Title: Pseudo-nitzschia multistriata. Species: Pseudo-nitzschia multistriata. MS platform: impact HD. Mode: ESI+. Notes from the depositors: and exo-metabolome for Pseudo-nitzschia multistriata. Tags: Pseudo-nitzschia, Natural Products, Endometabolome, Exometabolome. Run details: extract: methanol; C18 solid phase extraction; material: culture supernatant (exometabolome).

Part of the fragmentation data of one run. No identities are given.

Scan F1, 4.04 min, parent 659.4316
over 50%: 351.259
15 to 50%: 310.296,349.244,352.262,353.275
4 to 15%: 109.061,121.063,149.063,308.280,311.299,350.244,354.277,657.459,659.434

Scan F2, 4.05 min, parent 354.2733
over 50%: 103.035
15 to 50%: 87.000
4 to 15%: 87.978,89.017,95.043,101.056,104.037,107.030,119.032,163.102,167.964,169.960,175.102,189.125,228.212,241.174,296.278,352.279,354.270

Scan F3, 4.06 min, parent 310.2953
over 50%: 228.210
4 to 15%: 71.997,229.213,310.296

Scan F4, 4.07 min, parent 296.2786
over 50%: 71.997,296.278
15 to 50%: 114.053,128.071,142.089,156.106,256.244
4 to 15%: 83.040,97.060,100.034,157.069,170.123,171.087,184.142,198.159,226.195,240.211,254.264
up to 4%: 97.023,107.046,109.061,135.080,143.052,183.089,211.123,212.175,213.140,254.228,294.213

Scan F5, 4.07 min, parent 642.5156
over 50%: 89.016,133.050
15 to 50%: 177.084,308.280,336.312,351.259,625.489
4 to 15%: 85.056,95.042,109.061,115.038,117.052,119.048,127.113,134.055,141.131,151.064,178.087,183.146,211.219,221.115,239.129,262.233,284.277,296.279,309.281,310.297,332.281,343.309,349.248,363.258,415.246,500.482,518.491,639.434,642.521

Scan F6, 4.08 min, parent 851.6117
over 50%: 851.613
4 to 15%: 849.595
up to 4%: 173.125

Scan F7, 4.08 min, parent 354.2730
over 50%: 103.035
15 to 50%: 87.000
4 to 15%: 89.016,101.054,104.039,107.031,119.033,163.104,167.964,175.104,186.068,273.034,296.278,352.264,354.269

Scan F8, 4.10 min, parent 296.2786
over 50%: 71.997,296.279
15 to 50%: 114.052,128.071,142.089,156.106
4 to 15%: 100.034,170.125,184.143,212.176,256.244
up to 4%: 69.022,97.059,198.158,240.209,254.267

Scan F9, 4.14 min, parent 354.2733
over 50%: 103.035
15 to 50%: 87.001,284.279
4 to 15%: 89.017,101.054,107.031,163.102,352.255,352.288

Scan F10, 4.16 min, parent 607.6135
over 50%: 284.278,324.312
15 to 50%: 285.281
4 to 15%: 242.227,325.316

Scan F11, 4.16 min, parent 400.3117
over 50%: 90.048,284.278
15 to 50%: 285.282
4 to 15%: 72.034,74.049,91.012,105.030,109.061,117.033,118.084,286.287,333.232,398.280,398.373

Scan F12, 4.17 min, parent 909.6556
over 50%: 909.655
up to 4%: 115.073,173.125,907.639

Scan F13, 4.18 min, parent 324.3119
over 50%: 242.227
15 to 50%: 243.230
4 to 15%: 324.312

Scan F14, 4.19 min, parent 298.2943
over 50%: 296.279,298.294
4 to 15%: 102.050,116.069,130.086

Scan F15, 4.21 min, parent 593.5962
over 50%: 284.278,310.295
15 to 50%: 285.281,311.299

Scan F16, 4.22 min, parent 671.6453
over 50%: 310.295,362.330
15 to 50%: 311.298
4 to 15%: 363.333,365.276

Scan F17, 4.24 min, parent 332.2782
over 50%: 332.279
15 to 50%: 330.210
4 to 15%: 91.010,94.023,95.041,106.032,107.046,109.061,114.050,119.048,120.046,123.043,131.050,136.040,145.069,159.087,171.086,173.102,184.147,237.147,240.209,271.230
up to 4%: 105.031,149.102,177.138,330.304

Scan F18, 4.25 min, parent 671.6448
over 50%: 310.295,362.329
15 to 50%: 311.299,363.334,365.276
4 to 15%: 360.315,363.258,366.279,367.291,669.448

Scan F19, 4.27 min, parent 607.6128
over 50%: 298.294,310.295
15 to 50%: 299.298,311.299

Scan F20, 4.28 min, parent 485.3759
over 50%: 485.376
15 to 50%: 311.243,483.361
4 to 15%: 109.061,123.078,312.247
up to 4%: 91.011,98.942,106.033,107.047,117.031,119.047,121.067,135.044,135.085,137.021,138.058,143.051,154.978,157.069,177.134,188.079,192.111,221.096,310.298,328.071,371.228,464.128,465.143,482.252,482.356,483.263

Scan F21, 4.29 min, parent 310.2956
over 50%: 310.296
15 to 50%: 71.997
4 to 15%: 114.053,128.071,142.088,156.107,170.124
up to 4%: 83.040,97.059,100.034,109.060,116.069,184.143,198.159,212.178,226.195,254.228,268.244,268.281

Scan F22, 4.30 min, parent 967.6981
over 50%: 967.698
4 to 15%: 965.683
up to 4%: 115.074,173.126

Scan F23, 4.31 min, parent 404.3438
over 50%: 90.048,95.043,221.109,310.296,404.345
15 to 50%: 72.033,79.007,81.025,91.010,93.028,105.030,107.045,109.062,119.048,121.064,133.064,135.083,145.066,147.083,149.099,161.104,223.123,235.126,236.135,238.149,334.298
4 to 15%: 71.001,76.992,83.041,86.052,159.084,163.117,173.106,222.117,335.305,402.284

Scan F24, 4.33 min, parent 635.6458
over 50%: 298.295,338.329
15 to 50%: 299.298
4 to 15%: 256.244,339.332

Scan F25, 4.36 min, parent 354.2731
over 50%: 103.035
15 to 50%: 87.000,352.346
4 to 15%: 88.069,89.016,101.055,104.038,107.031,119.032,145.088,156.107,163.103,170.125,184.143,352.285

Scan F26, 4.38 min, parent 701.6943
over 50%: 338.329,364.346
15 to 50%: 339.332,365.350
4 to 15%: 256.244,336.314,699.480,699.982

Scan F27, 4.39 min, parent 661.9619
over 50%: 133.051,177.083,298.295,364.346
15 to 50%: 89.016,144.043,166.059,299.299,324.312,338.330,365.350,659.498
4 to 15%: 85.057,117.054,184.046,188.077,210.092,221.114,265.148,283.156,312.311,325.315,333.173,339.336,377.202,421.232,657.365

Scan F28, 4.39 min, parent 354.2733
over 50%: 103.034
15 to 50%: 87.000
4 to 15%: 89.016,101.054,163.103,165.946,199.942,312.310,352.286,352.343

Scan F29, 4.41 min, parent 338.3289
over 50%: 256.244
15 to 50%: 97.059,135.082,257.248,338.329
4 to 15%: 69.022,81.024,83.041,86.016,93.027,95.043,97.023,100.035,107.046,109.061,111.041,111.078,114.053,121.064,125.060,139.077,142.089,149.100,163.118,169.960,177.134,199.940,303.290,321.303

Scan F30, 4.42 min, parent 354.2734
over 50%: 103.035
15 to 50%: 87.000,199.940
4 to 15%: 89.017,104.038,119.033,163.103,165.949,166.955,352.283

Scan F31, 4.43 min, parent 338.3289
over 50%: 256.244
15 to 50%: 97.059,169.960,257.247,338.329
4 to 15%: 83.041,93.028,95.044,97.025,100.034,107.045,109.062,111.042,114.052,121.065,128.071,135.083,139.078,142.089,149.100,163.118,303.289,336.311

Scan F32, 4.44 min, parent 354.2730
over 50%: 270.261
15 to 50%: 103.035,271.265,352.345
4 to 15%: 87.000,199.940

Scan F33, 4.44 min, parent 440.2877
over 50%: 440.289
15 to 50%: 280.153,358.205
4 to 15%: 281.157,357.134,359.209,362.237,363.244,364.347,438.405
up to 4%: 119.047,121.065,167.963,437.393,438.278,438.495

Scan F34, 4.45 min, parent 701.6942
over 50%: 338.329,364.347
15 to 50%: 339.333,352.346,365.350
4 to 15%: 336.314,340.340,353.350

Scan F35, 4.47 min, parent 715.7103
over 50%: 352.345,364.346
15 to 50%: 353.348,365.350
4 to 15%: 270.261,403.294,405.310

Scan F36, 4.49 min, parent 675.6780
over 50%: 312.311,364.346
15 to 50%: 313.315,365.350

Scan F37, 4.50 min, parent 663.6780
over 50%: 312.311,352.345
15 to 50%: 313.315,353.349
4 to 15%: 270.261

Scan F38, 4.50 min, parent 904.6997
over 50%: 89.016,133.050,177.083,904.695
15 to 50%: 131.034,265.145,312.312,341.329,385.360
4 to 15%: 71.038,83.040,85.057,87.000,91.030,97.061,99.075,107.032,117.053,125.094,127.114,134.055,161.085,169.163,173.099,175.068,178.089,183.191,197.202,221.117,253.268,297.294,309.173,342.335,371.219,635.385,887.681

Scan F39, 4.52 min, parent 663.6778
over 50%: 312.312,352.346
15 to 50%: 313.315,353.349
4 to 15%: 270.261

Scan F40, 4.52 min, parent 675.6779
over 50%: 312.311,364.346
15 to 50%: 313.315,365.350
4 to 15%: 338.330
